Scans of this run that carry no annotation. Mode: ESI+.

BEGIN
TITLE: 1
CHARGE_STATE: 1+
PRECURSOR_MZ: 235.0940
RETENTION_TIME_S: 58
[84.960, 339];
[105.070, 95];
[149.060, 95];
[151.030, 170];
[169.040, 108];
[177.054, 495];
[177.091, 142];
[179.107, 443];
[210.951, 343];
[235.093, 1000]
END

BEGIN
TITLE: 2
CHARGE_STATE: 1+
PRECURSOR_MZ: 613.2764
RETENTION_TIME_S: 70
[90.977, 71];
[126.022, 255];
[319.240, 85];
[337.253, 408];
[338.256, 62];
[462.267, 1000];
[463.270, 292];
[480.276, 317];
[481.285, 76];
[498.289, 96]
END

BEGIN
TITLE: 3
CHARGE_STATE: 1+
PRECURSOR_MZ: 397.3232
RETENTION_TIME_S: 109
[379.314, 1000];
[380.316, 345];
[397.326, 400]
END

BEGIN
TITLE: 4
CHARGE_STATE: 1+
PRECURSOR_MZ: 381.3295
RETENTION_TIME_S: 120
[90.977, 30];
[103.999, 19];
[129.048, 114];
[145.043, 192];
[229.052, 18];
[238.751, 18];
[360.296, 24];
[363.319, 32];
[365.295, 25];
[381.330, 1000]
END

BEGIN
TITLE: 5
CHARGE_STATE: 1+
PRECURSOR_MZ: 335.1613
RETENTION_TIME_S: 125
[78.886, 18];
[80.948, 140];
[90.977, 83];
[310.833, 20];
[335.161, 1000]
END

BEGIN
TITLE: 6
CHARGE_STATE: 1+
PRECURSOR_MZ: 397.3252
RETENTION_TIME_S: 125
[379.314, 1000];
[380.317, 351];
[397.325, 299]
END

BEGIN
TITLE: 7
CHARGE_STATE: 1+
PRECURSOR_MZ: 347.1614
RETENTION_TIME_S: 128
[80.948, 103];
[82.945, 25];
[90.977, 149];
[162.998, 20];
[347.162, 1000]
END

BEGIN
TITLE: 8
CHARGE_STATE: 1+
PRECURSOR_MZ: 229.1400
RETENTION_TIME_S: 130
[99.008, 1000];
[100.011, 41];
[117.018, 271];
[163.965, 43]
END

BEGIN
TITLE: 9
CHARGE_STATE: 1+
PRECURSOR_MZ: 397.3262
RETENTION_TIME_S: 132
[85.101, 49];
[89.060, 117];
[133.086, 70];
[357.147, 73];
[379.314, 1000];
[380.316, 317];
[397.325, 223]
END

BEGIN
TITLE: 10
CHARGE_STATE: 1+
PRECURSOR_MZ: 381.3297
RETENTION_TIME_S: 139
[90.977, 57];
[129.048, 174];
[131.027, 26];
[145.043, 176];
[147.022, 12];
[347.289, 25];
[363.317, 71];
[364.323, 11];
[365.299, 35];
[381.330, 1000]
END

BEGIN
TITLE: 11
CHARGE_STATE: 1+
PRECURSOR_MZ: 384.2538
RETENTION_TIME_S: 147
[80.948, 543];
[90.977, 1000];
[92.053, 152];
[129.069, 103];
[184.075, 86];
[184.888, 159];
[232.994, 95]
END

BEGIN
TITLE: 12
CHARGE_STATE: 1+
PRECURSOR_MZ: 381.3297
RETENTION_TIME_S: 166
[80.948, 37];
[90.977, 108];
[129.048, 182];
[145.043, 174];
[162.998, 59];
[184.889, 352];
[185.889, 34];
[244.844, 73];
[363.319, 81];
[381.330, 1000]
END

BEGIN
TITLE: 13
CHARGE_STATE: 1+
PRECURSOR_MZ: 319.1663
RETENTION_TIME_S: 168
[82.945, 9];
[90.977, 14];
[182.895, 25];
[184.889, 180];
[213.114, 18];
[237.113, 9];
[252.876, 24];
[278.139, 16];
[319.166, 1000]
END

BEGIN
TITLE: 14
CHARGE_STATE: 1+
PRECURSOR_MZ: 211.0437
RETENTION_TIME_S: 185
[80.948, 108];
[88.953, 131];
[147.990, 78];
[150.066, 310];
[151.069, 107];
[152.007, 413];
[168.077, 1000];
[169.080, 80]
END

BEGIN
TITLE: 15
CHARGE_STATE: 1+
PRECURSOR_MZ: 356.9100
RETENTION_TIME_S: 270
[90.977, 1000];
[220.935, 682];
[288.921, 177]
END

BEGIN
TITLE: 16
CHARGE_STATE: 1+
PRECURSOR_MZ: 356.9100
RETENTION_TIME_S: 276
[80.948, 95];
[90.977, 1000];
[220.935, 765];
[288.922, 326];
[328.864, 42]
END

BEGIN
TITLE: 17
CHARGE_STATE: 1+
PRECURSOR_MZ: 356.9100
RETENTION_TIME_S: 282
[80.948, 41];
[90.977, 1000];
[220.935, 732];
[288.921, 329]
END

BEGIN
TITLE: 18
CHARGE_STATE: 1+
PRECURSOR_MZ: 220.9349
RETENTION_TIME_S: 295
[90.977, 1000];
[91.054, 86];
[119.049, 349];
[135.044, 109];
[163.039, 106];
[163.075, 41];
[178.122, 392]
END

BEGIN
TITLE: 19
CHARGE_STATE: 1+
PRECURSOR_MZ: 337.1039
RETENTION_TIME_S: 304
[80.948, 287];
[82.945, 46];
[90.977, 169];
[149.072, 62];
[204.803, 43];
[208.985, 48];
[213.113, 76];
[241.226, 45];
[337.104, 1000]
END

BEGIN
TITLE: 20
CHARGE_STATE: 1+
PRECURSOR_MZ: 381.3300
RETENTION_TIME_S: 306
[80.948, 81];
[90.977, 97];
[95.908, 25];
[129.048, 120];
[131.028, 31];
[145.043, 192];
[312.016, 25];
[362.884, 27];
[363.321, 52];
[381.330, 1000]
END

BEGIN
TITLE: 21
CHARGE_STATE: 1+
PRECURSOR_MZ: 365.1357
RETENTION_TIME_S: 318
[80.948, 200];
[82.945, 122];
[89.060, 109];
[90.977, 251];
[162.998, 28];
[184.888, 65];
[243.099, 42];
[365.136, 1000]
END

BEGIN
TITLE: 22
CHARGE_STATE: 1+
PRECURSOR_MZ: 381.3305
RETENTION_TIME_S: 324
[80.948, 32];
[90.977, 84];
[129.048, 145];
[145.043, 155];
[150.162, 13];
[184.889, 167];
[363.319, 76];
[381.330, 1000]
END

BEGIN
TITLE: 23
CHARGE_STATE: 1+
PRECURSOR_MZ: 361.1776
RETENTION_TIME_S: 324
[80.948, 181];
[82.945, 18];
[90.977, 293];
[158.964, 152];
[184.889, 231];
[199.073, 41];
[226.951, 25];
[241.883, 23];
[252.880, 24];
[361.177, 1000]
END

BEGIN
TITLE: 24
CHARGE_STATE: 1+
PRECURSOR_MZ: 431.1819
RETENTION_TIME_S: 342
[89.060, 221];
[131.127, 58];
[148.076, 59];
[243.072, 76];
[263.300, 60];
[288.240, 58];
[349.070, 64];
[405.804, 61];
[406.242, 60];
[431.184, 1000]
END

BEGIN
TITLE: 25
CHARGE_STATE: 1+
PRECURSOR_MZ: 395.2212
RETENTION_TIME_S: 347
[87.977, 170];
[90.977, 1000];
[104.008, 108];
[158.964, 391];
[173.011, 95];
[184.889, 252];
[189.005, 106];
[190.020, 192];
[226.951, 90];
[331.178, 208]
END

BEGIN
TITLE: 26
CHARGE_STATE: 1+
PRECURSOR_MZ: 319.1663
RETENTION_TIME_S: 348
[82.945, 9];
[90.977, 13];
[182.894, 27];
[184.889, 210];
[213.113, 18];
[237.113, 11];
[252.877, 36];
[278.140, 11];
[319.166, 1000]
END

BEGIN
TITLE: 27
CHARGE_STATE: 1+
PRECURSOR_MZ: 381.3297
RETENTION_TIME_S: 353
[80.948, 233];
[82.945, 91];
[90.977, 190];
[107.967, 25];
[129.048, 131];
[145.042, 178];
[184.889, 191];
[336.896, 29];
[363.318, 35];
[381.330, 1000]
END

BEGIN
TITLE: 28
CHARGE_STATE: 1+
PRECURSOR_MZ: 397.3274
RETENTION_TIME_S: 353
[80.948, 305];
[82.945, 53];
[90.977, 47];
[115.964, 116];
[184.889, 66];
[379.314, 1000];
[380.318, 345];
[397.329, 327]
END

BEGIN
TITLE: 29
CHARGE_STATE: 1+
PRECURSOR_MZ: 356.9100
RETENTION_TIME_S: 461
[90.977, 1000];
[220.934, 702];
[288.921, 277]
END

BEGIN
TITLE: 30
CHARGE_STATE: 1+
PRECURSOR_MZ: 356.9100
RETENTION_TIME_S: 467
[90.977, 1000];
[220.935, 733];
[288.922, 295]
END

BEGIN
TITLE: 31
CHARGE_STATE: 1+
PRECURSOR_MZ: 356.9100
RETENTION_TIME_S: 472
[90.977, 1000];
[220.934, 751];
[288.921, 317]
END

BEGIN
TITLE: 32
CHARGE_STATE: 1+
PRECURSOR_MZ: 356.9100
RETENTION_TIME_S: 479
[80.948, 42];
[90.977, 1000];
[220.935, 854];
[288.922, 290]
END

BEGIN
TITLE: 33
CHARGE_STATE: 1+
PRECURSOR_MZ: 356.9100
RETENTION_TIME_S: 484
[80.948, 104];
[90.977, 1000];
[220.935, 682];
[288.921, 323]
END

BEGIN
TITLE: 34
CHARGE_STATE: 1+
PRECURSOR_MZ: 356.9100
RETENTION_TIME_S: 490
[80.948, 42];
[90.977, 1000];
[220.935, 788];
[288.921, 309]
END

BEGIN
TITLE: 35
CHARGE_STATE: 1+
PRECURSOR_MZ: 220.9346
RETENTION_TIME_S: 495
[90.977, 1000];
[91.054, 74];
[119.049, 363];
[135.044, 115];
[163.039, 144];
[178.123, 376]
END

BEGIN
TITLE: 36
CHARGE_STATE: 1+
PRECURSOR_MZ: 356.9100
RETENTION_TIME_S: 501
[80.948, 54];
[90.977, 1000];
[220.935, 829];
[288.921, 363];
[339.230, 43]
END

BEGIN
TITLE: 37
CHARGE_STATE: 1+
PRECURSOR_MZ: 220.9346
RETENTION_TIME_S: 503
[90.977, 1000];
[91.054, 51];
[119.049, 281];
[135.044, 81];
[163.039, 105];
[163.075, 53];
[178.123, 334]
END

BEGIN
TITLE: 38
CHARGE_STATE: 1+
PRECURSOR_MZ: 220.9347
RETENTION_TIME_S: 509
[90.977, 1000];
[91.054, 98];
[119.049, 436];
[135.044, 72];
[163.039, 155];
[178.123, 311]
END

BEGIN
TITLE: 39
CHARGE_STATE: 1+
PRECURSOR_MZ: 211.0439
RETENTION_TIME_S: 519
[80.948, 255];
[88.953, 96];
[150.066, 352];
[151.070, 134];
[152.007, 378];
[168.077, 1000];
[169.080, 94]
END

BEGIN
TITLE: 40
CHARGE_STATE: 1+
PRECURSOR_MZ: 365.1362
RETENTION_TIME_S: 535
[80.948, 194];
[82.945, 148];
[89.060, 38];
[90.079, 28];
[90.977, 229];
[144.040, 31];
[184.890, 35];
[195.123, 37];
[365.136, 1000]
END

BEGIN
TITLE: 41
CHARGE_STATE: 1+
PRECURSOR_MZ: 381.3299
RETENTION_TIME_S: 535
[80.948, 54];
[90.977, 119];
[129.048, 153];
[145.043, 163];
[184.889, 33];
[198.809, 27];
[217.002, 25];
[358.011, 28];
[363.319, 47];
[381.329, 1000]
END

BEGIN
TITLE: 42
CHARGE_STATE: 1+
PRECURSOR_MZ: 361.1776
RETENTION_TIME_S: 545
[80.948, 223];
[90.977, 344];
[105.033, 29];
[129.019, 26];
[158.964, 149];
[184.889, 218];
[226.950, 35];
[267.169, 28];
[318.864, 29];
[361.177, 1000]
END

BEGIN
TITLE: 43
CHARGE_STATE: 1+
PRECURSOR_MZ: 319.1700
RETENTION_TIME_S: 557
[80.948, 58];
[82.945, 23];
[90.977, 26];
[182.895, 22];
[184.889, 220];
[246.778, 14];
[252.876, 24];
[278.139, 17];
[319.167, 1000]
END

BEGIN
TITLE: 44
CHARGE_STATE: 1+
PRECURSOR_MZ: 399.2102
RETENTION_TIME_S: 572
[80.948, 68];
[90.977, 46];
[115.964, 83];
[117.960, 96];
[156.138, 68];
[162.997, 189];
[184.889, 97];
[199.073, 153];
[357.150, 46];
[399.211, 1000]
END

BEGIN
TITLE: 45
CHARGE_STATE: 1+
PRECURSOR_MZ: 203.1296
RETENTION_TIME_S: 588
[121.966, 114];
[122.071, 304];
[146.071, 89];
[161.106, 86];
[162.103, 293];
[162.907, 168];
[163.098, 158];
[186.102, 293];
[187.098, 213];
[203.131, 1000]
END

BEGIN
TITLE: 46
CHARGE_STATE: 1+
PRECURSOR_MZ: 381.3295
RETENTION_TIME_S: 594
[80.948, 241];
[82.945, 69];
[90.977, 116];
[107.967, 43];
[129.048, 197];
[145.043, 191];
[184.889, 130];
[336.894, 29];
[363.319, 42];
[381.330, 1000]
END

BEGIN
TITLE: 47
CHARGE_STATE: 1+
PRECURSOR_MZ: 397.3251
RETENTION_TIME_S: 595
[80.948, 208];
[82.945, 80];
[107.967, 44];
[115.964, 42];
[184.889, 42];
[379.314, 1000];
[380.316, 331];
[397.325, 341]
END

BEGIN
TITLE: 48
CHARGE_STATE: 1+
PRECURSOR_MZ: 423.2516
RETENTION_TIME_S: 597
[80.948, 1000];
[82.945, 328];
[90.977, 254];
[173.011, 256];
[174.990, 238];
[177.006, 114];
[184.889, 146];
[189.006, 340];
[359.210, 408];
[377.221, 149]
END

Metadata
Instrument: Q Exactive
Sample: run type: blank
Data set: ONR MouseStudy
MassIVE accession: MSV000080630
